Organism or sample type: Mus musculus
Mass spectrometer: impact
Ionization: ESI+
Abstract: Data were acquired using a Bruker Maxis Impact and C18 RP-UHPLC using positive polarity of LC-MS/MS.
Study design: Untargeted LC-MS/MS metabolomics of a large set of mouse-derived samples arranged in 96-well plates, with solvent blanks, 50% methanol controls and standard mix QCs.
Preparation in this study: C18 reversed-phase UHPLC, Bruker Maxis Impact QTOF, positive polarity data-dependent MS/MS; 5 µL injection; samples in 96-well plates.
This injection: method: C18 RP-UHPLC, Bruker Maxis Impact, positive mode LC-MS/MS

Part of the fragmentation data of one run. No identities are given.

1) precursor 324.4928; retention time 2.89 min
[70.064,15]
[84.078,21]
[86.094,11]
[110.068,62]
[116.067,9]
[120.077,34]
[129.098,100]
[130.098,11]
[136.071,74]
[158.087,13]
[175.114,36]
[207.118,23]
[230.144,23]
[233.122,18]
[235.113,31]
[256.159,13]
[257.155,12]
[274.181,20]

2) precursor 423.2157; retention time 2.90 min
[84.042,2]
[86.094,2]
[91.052,3]
[101.068,2]
[119.045,6]
[132.097,6]
[136.071,100]
[137.074,9]
[147.039,6]
[164.066,2]
[181.092,21]
[197.123,8]
[202.080,5]
[242.144,15]
[243.128,8]
[258.070,4]
[275.096,2]
[292.121,3]

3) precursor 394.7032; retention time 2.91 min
[84.042,36]
[86.094,39]
[102.052,32]
[112.083,27]
[132.098,37]
[157.104,15]
[197.123,27]
[199.102,20]
[227.096,19]
[241.123,100]
[242.126,13]
[243.127,25]
[258.150,43]
[269.117,38]
[286.145,83]
[354.205,13]
[371.232,78]
[372.236,14]

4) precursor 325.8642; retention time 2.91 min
[70.064,7]
[84.078,5]
[86.094,7]
[103.051,8]
[110.067,100]
[111.070,7]
[120.077,53]
[121.080,6]
[129.098,19]
[136.071,14]
[162.096,10]
[166.056,11]
[166.081,10]
[175.114,8]
[207.118,38]
[217.101,16]
[235.113,47]
[236.116,8]

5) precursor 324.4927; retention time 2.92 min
[70.064,5]
[86.093,5]
[103.051,8]
[110.067,100]
[111.070,6]
[120.077,55]
[121.080,5]
[129.098,9]
[136.071,6]
[162.098,10]
[166.056,10]
[166.081,7]
[175.112,4]
[207.118,37]
[208.121,4]
[217.102,13]
[235.112,42]
[236.116,6]

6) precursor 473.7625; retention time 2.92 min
[84.043,11]
[86.094,22]
[110.067,8]
[129.098,33]
[130.045,15]
[132.098,12]
[136.071,100]
[137.075,11]
[147.072,9]
[169.129,24]
[173.124,16]
[181.092,17]
[197.124,19]
[239.144,14]
[240.125,12]
[243.126,8]
[372.218,10]
[400.672,8]

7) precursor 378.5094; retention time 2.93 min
[86.095,9]
[110.068,95]
[120.077,100]
[121.079,11]
[162.098,10]
[166.055,18]
[166.081,23]
[188.076,17]
[207.118,71]
[218.086,24]
[235.112,53]
[236.096,31]
[254.107,9]
[264.092,14]
[343.132,10]
[352.659,14]
[354.158,15]
[361.145,13]

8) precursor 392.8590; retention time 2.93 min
[70.063,13]
[84.078,27]
[110.068,100]
[120.077,17]
[129.098,82]
[136.071,22]
[155.088,10]
[168.109,9]
[217.126,13]
[226.121,12]
[226.149,30]
[240.122,11]
[266.154,22]
[274.148,10]
[310.169,25]
[313.179,10]
[341.174,10]
[377.186,21]

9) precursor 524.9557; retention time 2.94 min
[86.094,21]
[129.098,54]
[169.128,21]
[173.123,74]
[197.123,17]
[198.117,30]
[201.116,16]
[216.091,19]
[226.113,50]
[251.131,30]
[257.154,16]
[258.138,29]
[275.163,16]
[279.126,15]
[281.142,18]
[337.179,23]
[372.215,100]
[373.219,20]

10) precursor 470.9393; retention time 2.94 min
[86.094,20]
[105.062,9]
[115.083,10]
[129.098,41]
[169.128,13]
[173.123,100]
[174.126,10]
[198.118,20]
[201.118,14]
[216.091,23]
[216.128,22]
[226.113,36]
[257.154,18]
[258.138,27]
[275.164,15]
[337.179,15]
[372.216,74]
[373.218,14]

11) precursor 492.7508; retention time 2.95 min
[70.063,17]
[72.079,35]
[86.094,52]
[136.071,85]
[157.093,25]
[182.077,26]
[185.087,37]
[185.158,76]
[213.153,22]
[227.107,100]
[244.134,42]
[265.079,24]
[269.106,30]
[275.142,20]
[357.215,43]
[366.157,66]
[379.202,21]
[456.285,36]

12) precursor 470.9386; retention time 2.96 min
[84.078,10]
[86.094,24]
[105.062,10]
[115.083,11]
[129.098,48]
[169.128,12]
[173.123,100]
[198.118,18]
[201.117,15]
[216.091,24]
[216.128,22]
[226.112,33]
[257.153,18]
[258.138,29]
[275.164,14]
[337.179,13]
[372.215,67]
[373.217,13]

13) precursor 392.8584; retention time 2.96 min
[70.063,13]
[84.078,22]
[110.067,100]
[120.077,15]
[129.098,80]
[136.070,17]
[155.086,10]
[182.106,10]
[217.126,12]
[226.125,9]
[226.148,25]
[240.120,8]
[248.143,10]
[266.154,16]
[274.146,10]
[310.168,21]
[313.178,8]
[377.184,16]

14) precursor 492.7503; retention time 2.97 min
[72.079,26]
[86.094,20]
[110.067,21]
[129.099,22]
[136.071,41]
[148.035,20]
[155.113,42]
[185.161,34]
[214.186,20]
[227.111,24]
[229.194,40]
[244.154,23]
[251.062,46]
[265.077,100]
[266.080,26]
[322.133,22]
[341.206,28]
[464.241,22]

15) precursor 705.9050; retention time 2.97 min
[129.097,19]
[147.107,12]
[173.123,45]
[198.118,13]
[201.116,26]
[216.092,15]
[216.130,9]
[226.112,36]
[244.121,13]
[258.137,12]
[275.163,15]
[337.177,13]
[372.215,100]
[373.218,24]
[568.334,16]
[605.844,11]
[631.329,9]
[705.906,92]

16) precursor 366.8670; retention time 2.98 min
[70.063,16]
[84.078,34]
[125.066,32]
[127.082,22]
[129.097,100]
[130.061,19]
[130.081,12]
[147.107,16]
[159.086,45]
[181.090,11]
[208.101,11]
[244.158,29]
[256.137,51]
[257.140,9]
[272.168,18]
[284.131,48]
[354.204,13]
[355.189,20]

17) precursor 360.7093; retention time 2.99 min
[70.064,18]
[84.078,13]
[86.093,10]
[129.098,100]
[136.071,28]
[165.049,10]
[181.128,9]
[183.143,8]
[210.152,12]
[212.132,12]
[230.142,43]
[231.147,8]
[254.142,9]
[256.158,22]
[270.174,9]
[279.124,14]
[311.199,14]
[329.210,31]

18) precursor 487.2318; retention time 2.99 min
[91.051,5]
[119.044,8]
[120.076,5]
[129.097,12]
[136.070,100]
[137.074,9]
[147.038,10]
[165.049,5]
[181.091,14]
[182.075,7]
[226.112,11]
[239.142,7]
[240.128,7]
[292.120,14]
[293.106,7]
[390.156,11]
[404.218,6]
[407.182,11]

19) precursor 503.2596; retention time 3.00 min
[86.094,34]
[102.051,14]
[129.098,12]
[132.097,32]
[136.072,7]
[143.114,9]
[197.122,34]
[213.080,7]
[215.132,60]
[216.134,7]
[231.090,17]
[233.120,11]
[241.075,9]
[243.127,100]
[244.130,17]
[259.085,15]
[261.134,7]
[372.166,11]

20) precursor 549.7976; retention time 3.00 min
[70.063,12]
[84.077,16]
[127.081,33]
[129.098,100]
[175.085,20]
[226.112,12]
[233.121,28]
[234.126,19]
[244.158,38]
[256.137,36]
[260.133,11]
[272.167,16]
[284.131,71]
[285.134,12]
[354.204,14]
[355.191,23]
[397.213,18]
[525.268,18]

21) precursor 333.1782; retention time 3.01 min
[70.063,24]
[84.042,22]
[84.078,21]
[86.094,31]
[110.067,100]
[120.076,21]
[129.097,60]
[166.055,11]
[176.112,37]
[181.054,13]
[198.081,13]
[209.085,9]
[226.075,10]
[226.112,16]
[235.111,9]
[244.123,9]
[251.143,8]
[263.130,25]

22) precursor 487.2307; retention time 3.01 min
[91.051,4]
[119.045,10]
[120.076,6]
[129.098,15]
[136.070,100]
[137.073,9]
[147.038,11]
[165.049,5]
[181.091,13]
[182.075,7]
[226.111,11]
[239.142,6]
[240.126,7]
[292.121,13]
[293.106,7]
[390.155,9]
[404.220,6]
[407.182,11]

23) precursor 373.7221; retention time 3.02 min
[70.063,33]
[86.093,35]
[130.081,27]
[136.071,62]
[147.107,41]
[158.087,16]
[167.076,92]
[175.112,43]
[185.086,38]
[185.158,23]
[217.126,33]
[226.148,16]
[233.089,18]
[233.121,48]
[235.136,28]
[244.158,100]
[245.161,15]
[261.116,22]

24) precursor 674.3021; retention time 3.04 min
[171.070,14]
[183.143,80]
[184.146,10]
[200.096,50]
[201.080,48]
[211.137,43]
[218.106,67]
[219.072,33]
[228.163,11]
[247.067,35]
[331.188,10]
[339.193,59]
[340.195,12]
[344.118,46]
[411.213,13]
[428.239,100]
[429.242,20]
[457.200,12]

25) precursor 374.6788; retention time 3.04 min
[70.063,21]
[84.042,18]
[86.093,17]
[104.049,14]
[120.076,20]
[129.061,12]
[129.097,20]
[130.080,20]
[147.107,44]
[167.075,100]
[185.085,55]
[196.138,43]
[197.122,33]
[214.147,18]
[217.127,32]
[226.148,16]
[233.088,17]
[244.158,97]

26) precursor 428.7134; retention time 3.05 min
[70.063,20]
[86.093,15]
[118.082,16]
[157.091,100]
[158.094,12]
[173.122,11]
[185.085,51]
[195.107,20]
[197.121,14]
[199.100,60]
[215.130,11]
[219.128,14]
[227.094,76]
[228.099,14]
[282.136,18]
[324.146,30]
[340.177,19]
[411.176,36]

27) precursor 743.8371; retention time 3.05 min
[86.093,18]
[129.097,10]
[167.075,18]
[183.144,14]
[184.100,22]
[203.059,19]
[212.095,100]
[213.097,12]
[309.146,10]
[316.139,19]
[363.177,10]
[480.724,26]
[481.220,22]
[586.268,95]
[586.770,63]
[587.271,22]
[693.289,10]
[743.839,10]

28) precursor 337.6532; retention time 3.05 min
[70.063,29]
[84.043,33]
[86.094,14]
[90.052,25]
[104.050,12]
[115.082,22]
[120.076,22]
[126.050,16]
[129.097,14]
[153.059,21]
[155.076,23]
[159.053,27]
[171.070,100]
[183.142,39]
[200.093,10]
[201.080,24]
[219.072,57]
[258.172,31]

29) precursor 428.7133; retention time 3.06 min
[70.063,25]
[86.094,14]
[102.051,18]
[120.075,15]
[127.081,16]
[136.070,13]
[155.075,32]
[157.090,100]
[185.086,49]
[195.106,20]
[197.120,14]
[199.100,55]
[227.094,84]
[264.125,13]
[282.134,16]
[284.115,39]
[324.146,33]
[411.177,18]

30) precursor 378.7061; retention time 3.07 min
[84.041,39]
[86.093,27]
[101.068,16]
[120.076,68]
[130.045,74]
[136.068,21]
[141.098,16]
[147.070,35]
[157.092,78]
[169.089,30]
[185.086,100]
[186.088,16]
[186.116,20]
[238.111,47]
[256.120,61]
[273.146,31]
[287.142,47]
[297.146,39]

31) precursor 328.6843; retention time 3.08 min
[70.063,15]
[84.076,5]
[86.093,16]
[98.055,7]
[104.048,22]
[127.083,8]
[129.097,19]
[130.064,23]
[130.080,17]
[147.107,36]
[157.126,11]
[167.113,6]
[175.085,19]
[203.077,11]
[226.150,8]
[240.163,9]
[244.158,100]
[245.161,11]

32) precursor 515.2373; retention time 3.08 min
[86.094,33]
[102.051,35]
[120.076,52]
[129.097,31]
[130.045,91]
[136.070,97]
[147.070,100]
[169.128,94]
[197.122,69]
[199.064,27]
[217.074,37]
[217.124,42]
[234.100,55]
[245.122,42]
[326.160,69]
[328.156,43]
[346.168,23]
[423.211,34]

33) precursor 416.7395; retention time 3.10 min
[70.063,19]
[84.077,22]
[86.094,57]
[115.082,28]
[129.097,41]
[130.082,16]
[136.070,35]
[147.108,27]
[157.128,52]
[198.117,35]
[226.110,100]
[227.112,13]
[246.116,12]
[247.102,18]
[249.153,12]
[260.189,24]
[264.127,20]
[389.172,29]

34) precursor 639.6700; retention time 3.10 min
[169.127,100]
[175.113,24]
[185.158,77]
[197.122,37]
[198.116,32]
[213.154,25]
[216.116,35]
[226.111,60]
[263.167,77]
[291.161,37]
[293.178,23]
[311.188,32]
[383.195,47]
[400.220,47]
[592.318,32]
[631.323,41]
[631.821,30]
[637.321,26]

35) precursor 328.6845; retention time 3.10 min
[70.063,40]
[72.078,21]
[84.042,8]
[86.093,34]
[130.045,67]
[147.070,83]
[169.127,75]
[170.130,8]
[183.143,11]
[185.157,57]
[197.122,16]
[211.136,14]
[213.152,35]
[227.095,26]
[244.121,100]
[244.157,18]
[245.123,8]
[310.202,9]

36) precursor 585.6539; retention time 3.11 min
[129.097,58]
[169.128,83]
[185.158,34]
[197.122,34]
[198.111,46]
[212.121,62]
[216.116,80]
[226.112,100]
[230.131,34]
[263.167,65]
[291.162,47]
[293.177,36]
[311.187,85]
[321.172,38]
[354.205,35]
[383.194,92]
[400.220,74]
[425.240,34]

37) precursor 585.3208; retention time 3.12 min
[70.064,31]
[129.097,56]
[169.128,91]
[175.113,35]
[185.159,39]
[197.122,39]
[198.113,46]
[212.121,51]
[216.116,75]
[226.112,100]
[230.132,32]
[263.168,67]
[291.163,54]
[311.187,69]
[321.171,31]
[354.204,32]
[383.194,91]
[400.221,69]

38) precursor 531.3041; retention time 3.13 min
[70.064,22]
[86.094,21]
[115.082,25]
[129.097,27]
[169.128,100]
[175.113,28]
[185.159,76]
[197.122,32]
[198.118,37]
[226.112,86]
[233.121,23]
[240.128,20]
[354.205,32]
[356.184,20]
[383.195,70]
[400.221,69]
[425.241,44]
[524.308,30]

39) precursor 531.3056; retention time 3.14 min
[70.064,25]
[86.094,27]
[115.083,29]
[129.098,29]
[169.128,100]
[175.113,32]
[185.159,77]
[197.123,32]
[198.118,40]
[226.113,88]
[233.122,27]
[239.144,20]
[240.128,21]
[354.206,29]
[383.196,77]
[400.222,67]
[425.242,39]
[524.308,23]

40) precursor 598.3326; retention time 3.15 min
[141.061,16]
[158.087,83]
[175.113,12]
[183.143,30]
[186.082,100]
[187.085,9]
[199.101,7]
[211.138,19]
[226.112,22]
[244.086,9]
[268.122,16]
[272.129,8]
[285.149,49]
[286.151,7]
[312.185,17]
[456.260,22]
[456.761,11]
[583.308,10]

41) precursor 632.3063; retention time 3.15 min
[86.094,21]
[102.052,31]
[197.123,25]
[215.133,63]
[226.113,20]
[228.044,19]
[243.128,54]
[245.070,24]
[259.086,20]
[262.096,39]
[266.117,28]
[323.139,23]
[355.153,31]
[372.166,27]
[395.688,32]
[408.225,30]
[436.221,100]
[437.225,27]

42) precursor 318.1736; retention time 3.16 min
[86.094,20]
[113.101,1]
[118.061,4]
[130.059,4]
[132.077,6]
[132.097,5]
[141.094,1]
[144.076,11]
[146.055,41]
[147.059,4]
[157.128,3]
[159.087,15]
[160.089,2]
[170.054,4]
[188.065,100]
[189.068,10]
[203.130,2]
[205.090,7]

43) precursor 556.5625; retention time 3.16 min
[70.064,15]
[86.094,17]
[115.082,16]
[129.098,44]
[169.128,22]
[173.123,100]
[175.114,22]
[198.117,24]
[201.117,19]
[216.091,18]
[216.128,17]
[226.113,43]
[233.122,23]
[261.116,14]
[354.205,18]
[383.195,39]
[400.222,41]
[425.242,21]

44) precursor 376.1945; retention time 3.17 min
[70.064,15]
[84.042,47]
[84.078,28]
[86.094,37]
[110.068,100]
[120.077,38]
[129.062,12]
[129.098,78]
[166.056,13]
[176.112,23]
[181.056,10]
[197.124,26]
[198.082,10]
[209.085,10]
[226.076,11]
[226.113,21]
[235.115,12]
[263.134,48]

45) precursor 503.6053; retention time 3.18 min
[70.064,23]
[84.079,9]
[129.098,45]
[136.072,72]
[137.074,11]
[169.092,20]
[175.114,18]
[200.133,10]
[211.139,11]
[233.122,100]
[234.126,19]
[240.127,21]
[257.155,18]
[261.117,52]
[299.132,9]
[345.220,9]
[416.253,13]
[424.179,18]

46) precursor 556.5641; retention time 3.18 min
[84.042,38]
[86.094,25]
[101.068,29]
[110.068,32]
[129.098,32]
[130.046,93]
[147.072,84]
[173.123,25]
[181.056,20]
[217.077,98]
[217.127,47]
[226.113,24]
[245.071,100]
[245.123,36]
[248.118,23]
[316.159,23]
[358.156,20]
[490.237,21]

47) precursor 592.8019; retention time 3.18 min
[72.080,30]
[84.042,19]
[101.068,30]
[120.062,40]
[157.092,100]
[183.107,28]
[185.087,64]
[200.134,30]
[219.128,49]
[227.097,39]
[228.128,30]
[324.149,42]
[329.175,30]
[340.181,22]
[409.238,21]
[411.181,56]
[437.230,42]
[524.266,38]

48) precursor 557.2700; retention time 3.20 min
[84.042,38]
[86.094,23]
[101.068,23]
[102.053,17]
[110.068,39]
[129.099,30]
[130.046,85]
[147.072,62]
[173.124,17]
[181.056,27]
[217.077,100]
[217.129,44]
[229.149,31]
[235.115,17]
[245.072,83]
[245.123,33]
[248.118,17]
[316.159,22]

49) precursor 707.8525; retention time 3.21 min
[70.063,13]
[136.072,14]
[143.113,40]
[147.072,28]
[171.108,14]
[213.119,28]
[233.123,100]
[234.127,16]
[261.118,30]
[298.169,20]
[357.206,18]
[397.239,37]
[492.742,21]
[493.233,16]
[496.305,31]
[622.799,58]
[623.300,43]
[623.803,22]

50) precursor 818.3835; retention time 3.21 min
[120.078,8]
[169.129,22]
[197.124,27]
[217.128,17]
[245.123,25]
[249.104,26]
[326.166,39]
[327.168,7]
[346.169,16]
[396.170,8]
[423.218,8]
[457.203,8]
[475.213,15]
[493.221,99]
[494.224,28]
[570.285,8]
[622.264,15]
[818.382,100]

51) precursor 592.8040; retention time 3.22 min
[86.095,8]
[129.098,6]
[136.072,100]
[137.075,9]
[148.056,5]
[157.092,8]
[171.108,8]
[185.088,5]
[187.103,7]
[193.092,4]
[221.087,6]
[233.123,8]
[249.154,13]
[261.138,22]
[334.170,31]
[335.174,7]
[411.183,4]
[424.185,4]

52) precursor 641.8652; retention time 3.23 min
[70.064,3]
[86.096,3]
[129.099,4]
[130.047,3]
[147.072,27]
[173.124,13]
[201.119,9]
[216.094,5]
[216.130,4]
[227.098,6]
[244.125,100]
[245.127,11]
[246.130,3]
[303.128,3]
[416.205,2]
[503.241,3]
[624.402,2]
[631.334,2]

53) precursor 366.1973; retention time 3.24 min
[86.094,42]
[110.069,3]
[120.078,62]
[121.081,5]
[125.102,3]
[149.054,3]
[155.117,5]
[162.085,3]
[166.082,100]
[167.086,10]
[172.072,4]
[173.124,21]
[201.121,8]
[207.108,22]
[208.109,4]
[235.102,9]
[253.114,44]
[254.119,4]

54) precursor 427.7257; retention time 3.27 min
[86.095,15]
[91.051,12]
[101.067,12]
[112.085,32]
[119.048,13]
[120.078,44]
[132.099,10]
[136.072,100]
[137.080,11]
[157.104,42]
[197.121,10]
[240.142,25]
[242.148,15]
[257.169,32]
[268.139,19]
[285.163,49]
[404.237,78]
[405.241,17]

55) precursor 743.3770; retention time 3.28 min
[70.065,12]
[143.115,49]
[171.110,15]
[200.100,32]
[201.084,28]
[218.111,32]
[233.125,100]
[234.128,17]
[261.120,40]
[363.171,15]
[428.246,15]
[444.703,13]
[493.229,12]
[528.266,18]
[613.801,13]
[658.324,68]
[658.826,52]
[659.327,25]

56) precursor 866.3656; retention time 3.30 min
[136.073,17]
[185.089,5]
[205.094,7]
[224.100,5]
[242.111,11]
[285.153,8]
[313.148,32]
[314.150,5]
[350.132,8]
[499.222,6]
[517.238,100]
[518.240,29]
[519.243,5]
[662.276,17]
[663.278,6]
[680.300,10]
[681.303,4]
[866.364,12]

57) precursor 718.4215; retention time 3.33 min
[70.065,6]
[147.075,16]
[169.132,34]
[185.163,21]
[197.127,19]
[213.158,15]
[226.118,15]
[244.128,100]
[245.131,13]
[310.213,12]
[354.213,15]
[425.251,13]
[504.246,13]
[514.284,16]
[514.784,10]
[524.321,19]
[612.345,12]
[612.846,9]

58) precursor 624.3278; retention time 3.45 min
[331.957,1]
[393.975,2]
[413.984,1]
[415.980,1]
[455.992,2]
[476.001,2]
[477.996,4]
[540.015,11]
[541.019,1]
[558.024,4]
[622.039,100]

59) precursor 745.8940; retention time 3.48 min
[86.096,28]
[169.133,21]
[185.165,26]
[216.099,30]
[226.119,25]
[228.135,22]
[244.094,32]
[246.146,26]
[266.126,29]
[329.186,22]
[355.166,24]
[395.701,35]
[408.240,26]
[436.235,100]
[437.238,25]
[445.235,26]
[658.386,22]
[661.350,24]

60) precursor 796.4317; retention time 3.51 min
[136.074,8]
[183.148,31]
[211.144,24]
[242.150,8]
[249.160,14]
[277.155,12]
[292.130,34]
[293.114,28]
[310.141,45]
[311.143,8]
[339.204,53]
[340.208,11]
[374.210,10]
[423.225,6]
[502.269,5]
[520.280,100]
[521.284,32]
[796.431,8]

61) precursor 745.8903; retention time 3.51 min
[86.096,43]
[203.083,25]
[216.097,23]
[229.117,22]
[244.093,55]
[246.146,26]
[266.124,33]
[323.145,23]
[355.164,38]
[357.178,21]
[395.698,36]
[408.238,46]
[436.232,100]
[437.234,22]
[445.231,28]
[623.320,29]
[623.820,23]
[661.344,24]

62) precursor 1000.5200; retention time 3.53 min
[189.086,39]
[203.084,48]
[219.133,77]
[306.166,36]
[435.210,38]
[500.237,38]
[701.718,36]
[702.051,47]
[707.721,55]
[708.056,58]
[708.390,34]
[769.429,35]
[797.939,47]
[798.439,56]
[860.129,71]
[860.462,100]
[860.796,77]
[861.129,43]

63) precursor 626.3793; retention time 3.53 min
[129.100,55]
[212.137,6]
[230.148,36]
[233.128,10]
[256.165,11]
[261.124,11]
[270.180,5]
[311.208,9]
[329.219,29]
[369.252,7]
[414.309,5]
[442.301,9]
[499.266,5]
[541.011,10]
[622.025,5]
[623.035,100]
[624.037,29]
[626.381,9]

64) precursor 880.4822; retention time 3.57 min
[110.070,16]
[155.091,9]
[175.117,4]
[249.098,7]
[266.124,26]
[267.128,5]
[271.177,3]
[299.174,3]
[305.137,4]
[323.148,11]
[324.150,4]
[408.237,15]
[436.231,31]
[437.237,7]
[663.368,4]
[871.493,3]
[871.975,5]
[880.481,100]

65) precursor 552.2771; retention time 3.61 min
[101.070,7]
[136.074,100]
[137.078,11]
[141.064,5]
[165.053,12]
[182.080,20]
[183.148,24]
[211.143,17]
[247.106,9]
[268.166,19]
[292.128,9]
[293.114,17]
[299.139,57]
[300.141,12]
[327.134,27]
[328.136,6]
[351.203,12]
[369.213,6]

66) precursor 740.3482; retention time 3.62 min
[183.149,4]
[188.069,6]
[191.117,7]
[198.123,11]
[205.096,5]
[219.112,16]
[226.117,40]
[227.120,5]
[292.129,7]
[293.113,10]
[310.140,14]
[390.166,11]
[407.194,100]
[408.197,23]
[409.199,5]
[415.235,5]
[520.279,7]
[738.384,6]

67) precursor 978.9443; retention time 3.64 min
[86.096,36]
[173.127,31]
[186.123,100]
[201.122,31]
[214.117,50]
[217.080,23]
[233.148,35]
[284.124,47]
[397.208,51]
[496.280,37]
[497.239,25]
[610.322,38]
[625.321,22]
[709.392,34]
[838.434,22]
[853.865,23]
[910.408,25]
[910.907,25]

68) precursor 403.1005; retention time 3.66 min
[149.046,12]
[150.054,9]
[154.030,4]
[163.072,4]
[180.010,4]
[181.017,17]
[182.025,70]
[183.029,8]
[190.086,4]
[192.100,100]
[193.104,12]
[205.108,76]
[206.116,82]
[207.123,31]
[209.061,17]
[211.076,7]
[238.089,26]
[249.100,4]

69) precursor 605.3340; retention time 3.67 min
[86.096,10]
[127.086,11]
[129.100,11]
[136.074,100]
[155.079,32]
[175.116,17]
[181.096,36]
[183.148,18]
[211.142,11]
[240.168,10]
[268.164,19]
[292.129,17]
[349.154,8]
[351.204,14]
[367.236,9]
[464.755,13]
[465.256,8]
[530.343,16]

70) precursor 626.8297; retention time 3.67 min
[120.079,54]
[136.075,39]
[170.080,30]
[199.108,33]
[204.133,49]
[216.123,64]
[217.131,100]
[221.128,59]
[227.102,83]
[245.127,50]
[249.122,42]
[269.149,56]
[279.133,32]
[326.171,62]
[351.203,42]
[584.806,42]
[599.813,30]
[624.035,55]

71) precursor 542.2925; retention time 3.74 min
[70.064,8]
[84.079,7]
[120.078,100]
[121.081,9]
[129.099,25]
[141.098,12]
[169.093,12]
[186.119,11]
[199.103,22]
[201.120,7]
[217.129,29]
[219.145,44]
[220.148,8]
[227.098,36]
[234.141,11]
[245.124,11]
[247.139,16]
[326.165,13]

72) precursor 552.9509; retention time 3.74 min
[120.078,100]
[129.099,28]
[198.088,21]
[199.104,22]
[212.124,21]
[217.130,29]
[219.145,45]
[227.098,38]
[228.098,23]
[247.139,22]
[264.119,71]
[311.171,99]
[323.189,23]
[339.165,26]
[341.182,27]
[359.192,31]
[470.260,52]
[500.270,28]

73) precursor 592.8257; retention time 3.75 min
[86.095,23]
[120.077,26]
[136.072,25]
[150.087,33]
[198.110,31]
[212.123,53]
[216.120,100]
[217.127,20]
[233.122,27]
[234.129,41]
[235.141,27]
[261.119,32]
[263.171,100]
[293.182,23]
[311.193,44]
[329.201,17]
[405.726,25]
[436.222,34]

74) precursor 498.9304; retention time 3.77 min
[70.064,7]
[120.077,100]
[121.080,11]
[129.098,31]
[141.098,14]
[169.092,16]
[186.119,16]
[199.103,16]
[217.128,27]
[219.144,40]
[220.146,6]
[227.097,30]
[245.123,11]
[247.138,16]
[258.139,8]
[326.165,11]
[461.264,11]
[467.248,8]
